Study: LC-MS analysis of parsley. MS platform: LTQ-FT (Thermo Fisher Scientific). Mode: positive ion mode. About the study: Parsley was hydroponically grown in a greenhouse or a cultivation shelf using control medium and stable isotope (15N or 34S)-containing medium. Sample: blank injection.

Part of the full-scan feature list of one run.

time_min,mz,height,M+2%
73.70,198.1844,3.9e3,-
73.74,327.2710,1.1e4,-
73.74,198.1849,4.1e3,-
73.81,343.2660,1.1e4,-
73.88,512.2719,5.3e3,-
73.91,394.9391,6.3e3,-
73.94,330.3361,6.0e3,-
73.94,368.6106,5.3e3,-
73.98,552.9170,1.5e4,-
73.98,341.2503,1.4e4,-
73.98,502.6540,1.0e4,-
73.98,394.9439,6.7e3,-
73.98,460.7645,5.4e3,-
73.98,425.3249,5.2e3,-
73.98,368.6147,5.0e3,-
74.01,921.5097,5.9e3,-
74.01,1348.9202,4.2e3,-
74.05,552.9313,1.5e4,-
74.08,249.2059,4.7e3,-
74.12,691.1140,1.5e4,-
74.12,387.1799,1.0e4,-
74.12,789.8384,9.3e3,-
74.12,460.7483,5.6e3,-
74.12,512.2721,5.4e3,-
74.15,341.2504,1.3e4,-
74.15,552.8812,4.4e3,-
74.15,325.2554,4.0e3,-
74.19,409.1620,5.2e3,-
74.23,552.9118,1.3e4,-
74.23,425.3194,4.4e3,-
74.26,691.1486,1.1e4,-
74.26,552.9213,1.0e4,-
74.30,327.2712,1.2e4,-
74.30,198.1852,4.7e3,-
74.33,271.1877,4.1e3,-
74.36,552.8909,1.4e4,-
74.36,502.6299,9.1e3,-
74.36,1105.7625,6.3e3,-
74.40,691.1137,1.3e4,-
74.40,1382.1798,7.1e3,-
